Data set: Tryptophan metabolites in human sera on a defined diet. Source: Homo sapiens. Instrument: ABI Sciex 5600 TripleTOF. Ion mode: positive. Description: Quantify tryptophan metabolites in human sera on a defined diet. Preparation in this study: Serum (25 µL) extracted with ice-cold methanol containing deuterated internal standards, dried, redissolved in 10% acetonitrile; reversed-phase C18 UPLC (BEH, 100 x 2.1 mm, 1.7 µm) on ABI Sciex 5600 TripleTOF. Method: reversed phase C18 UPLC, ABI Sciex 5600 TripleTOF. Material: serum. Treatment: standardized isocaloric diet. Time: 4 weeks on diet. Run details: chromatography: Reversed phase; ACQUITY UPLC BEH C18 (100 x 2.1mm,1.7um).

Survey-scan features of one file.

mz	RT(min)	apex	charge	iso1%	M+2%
352.285	15.26	5.0e4	1	22	4
194.134	15.26	1.7e4	1	12	-
165.128	15.26	1.3e4	-	-	-
306.274	15.26	1.2e4	1	22	-
193.127	15.26	6.6e3	-	-	-
210.131	15.26	5.4e3	1	11	-
312.288	15.26	3.3e3	1	24	-
164.121	15.26	2.4e3	-	-	-
375.365	15.26	2.3e3	-	-	-
284.289	15.26	1.6e3	-	-	-
278.276	15.26	1.3e3	-	-	-
254.274	15.26	1.3e3	1	23	-
330.301	15.26	1.2e3	-	-	-
368.262	15.26	1.1e3	-	-	-
416.364	15.33	2.1e3	1	35	-
324.326	15.33	1.6e3	1	27	-
349.314	15.37	3.0e3	-	-	-
315.210	15.37	1.2e3	1	24	-
312.361	15.41	3.4e3	-	-	-
309.238	15.41	1.7e3	1	17	-
95.093	15.41	1.6e3	-	-	-
482.381	15.45	7.9e3	1	23	-
281.694	15.49	2.3e3	2	30	-
254.276	15.49	1.3e3	-	-	-
421.306	15.56	2.7e3	1	25	-
429.369	15.60	1.4e3	1	28	-
473.401	15.60	1.2e3	1	24	-
451.218	15.68	4.8e3	1	25	6
473.201	15.68	2.3e3	1	25	-
242.274	15.72	5.4e3	-	-	-
348.327	15.72	4.9e3	1	35	8
326.342	15.72	4.7e3	1	25	-
308.329	15.72	2.7e3	1	33	-
56.053	15.72	1.4e3	-	-	-
122.107	15.76	1.1e3	-	-	-
398.388	15.76	1.1e3	1	16	-
485.368	15.79	1.3e4	1	27	-
336.364	15.79	1.0e4	1	23	-
280.294	15.79	6.4e3	-	-	-
376.362	15.79	4.1e3	1	25	-
449.201	15.79	4.0e3	1	26	-
471.186	15.79	1.3e3	1	16	-
466.383	15.95	2.7e3	-	-	-
280.294	16.02	1.4e4	1	22	3
263.265	16.02	1.6e3	1	18	-
343.325	16.14	1.4e3	2	45	-
380.321	16.25	7.0e3	1	25	-
228.219	16.25	5.2e3	1	17	-
226.203	16.25	4.6e3	-	-	-
209.175	16.25	1.8e3	-	-	-
352.360	16.25	1.6e3	1	22	-
250.204	16.25	1.4e3	-	-	-
374.346	16.25	1.3e3	-	-	-
303.265	16.37	2.4e3	-	-	-
355.324	16.45	2.4e3	-	-	-
499.384	16.45	2.3e3	-	-	-
337.314	16.45	1.4e3	-	-	-
380.320	16.48	2.0e4	1	21	-
200.184	16.48	1.3e4	1	13	-
198.168	16.48	8.9e3	-	-	-
183.156	16.48	4.9e3	-	-	-
336.316	16.48	4.1e3	2	47	-
163.127	16.48	3.9e3	-	-	-
181.140	16.48	3.4e3	-	-	-
222.169	16.48	3.3e3	-	-	-
135.128	16.48	2.4e3	-	-	-
180.156	16.48	2.0e3	-	-	-
334.308	16.48	1.9e3	1	23	-
238.166	16.48	1.6e3	-	-	-
165.142	16.48	1.5e3	-	-	-
378.304	16.48	1.3e3	-	-	-
170.170	16.48	1.1e3	-	-	-
228.218	16.60	3.4e3	1	16	-
244.216	16.60	1.8e3	-	-	-
221.197	16.60	1.8e3	-	-	-
487.416	16.60	1.6e3	1	28	-
226.203	16.60	1.3e3	-	-	-
338.378	16.64	9.3e4	1	32	5
279.262	16.64	1.2e4	1	22	-
437.338	16.68	4.6e3	-	-	-
321.350	16.68	2.5e3	1	30	-
415.354	16.68	2.1e3	-	-	-
329.307	16.75	9.4e3	2	67	-
184.091	16.75	2.4e3	1	7	-
474.521	16.75	1.8e3	1	40	-
236.263	16.75	1.1e3	-	-	-
256.290	16.87	1.9e5	1	22	3
380.320	16.87	8.9e3	1	22	-
222.169	16.87	2.4e3	-	-	-
200.184	16.91	6.2e3	1	20	-
216.181	16.91	3.9e3	1	14	-
222.170	16.91	3.5e3	-	-	-
193.162	16.91	3.3e3	-	-	-
183.156	16.91	3.0e3	-	-	-
255.484	16.91	2.9e3	-	-	-
334.309	16.91	2.8e3	1	36	-
238.166	16.91	1.8e3	-	-	-
198.168	16.91	1.8e3	-	-	-
199.153	16.91	1.8e3	-	-	-
165.143	16.91	1.2e3	-	-	-
393.343	16.91	1.1e3	1	37	-
413.313	17.02	1.8e4	1	29	-
391.329	17.02	1.1e4	1	29	-
279.189	17.06	1.7e3	1	21	-
356.334	17.10	3.0e3	2	56	-
149.037	17.10	2.0e3	1	9	-
261.176	17.14	1.2e3	1	20	-
352.256	17.14	1.1e3	-	-	-
60.048	17.17	1.4e3	-	-	-
393.339	17.25	1.4e3	-	-	-
415.322	17.25	1.4e3	-	-	-
282.309	17.48	8.3e4	1	29	4
329.283	17.48	5.7e3	1	27	-
265.280	17.48	3.5e3	1	23	3
247.267	17.48	1.2e3	-	-	-
304.294	17.52	1.9e3	-	-	-
495.386	17.52	1.3e3	1	30	-
269.255	17.56	9.9e3	1	21	-
255.258	17.56	4.3e3	-	-	-
237.246	17.56	4.1e3	-	-	-
219.233	17.56	1.2e3	-	-	-
56.053	17.79	1.6e3	-	-	-
282.309	17.83	6.0e4	1	23	2
265.280	17.90	1.4e3	1	20	-
287.267	17.98	2.0e3	1	19	-
305.280	18.02	1.7e4	1	21	-
358.684	18.02	1.3e3	2	39	-
343.825	18.09	2.3e4	-	-	-
177.144	18.13	1.1e3	-	-	-
184.091	18.29	1.8e3	-	-	-
338.379	18.29	1.2e3	1	23	7
343.324	18.40	2.1e4	1	13	-
270.308	18.40	2.9e3	1	23	-
263.264	18.44	1.9e4	1	23	-
281.277	18.44	1.8e4	1	21	-
245.252	18.44	4.3e3	1	22	-
357.340	18.44	2.1e3	1	23	-
331.299	18.59	2.5e3	1	23	-
122.106	18.90	1.1e3	1	13	-
431.434	19.05	1.1e3	1	33	-
408.355	19.09	1.3e4	1	26	4
228.219	19.09	1.1e4	1	16	-
226.203	19.09	8.6e3	1	17	-
209.175	19.09	2.9e3	1	13	-
208.191	19.09	1.8e3	-	-	-
211.191	19.09	1.8e3	1	18	-
191.162	19.09	1.7e3	-	-	-
244.216	19.09	1.7e3	1	13	-
173.149	19.09	1.7e3	-	-	-
250.204	19.09	1.7e3	1	18	-
221.197	19.09	1.4e3	-	-	-
193.177	19.09	1.4e3	1	17	-
362.343	19.09	1.2e3	1	33	-
198.204	19.09	1.2e3	1	21	-
266.201	19.09	1.1e3	1	24	-
370.300	19.13	1.1e3	2	42	-
342.316	19.17	5.3e3	2	48	-
370.396	19.21	1.9e3	1	27	-
102.021	19.51	1.1e3	-	-	-
54.012	19.55	8.6e3	-	-	-
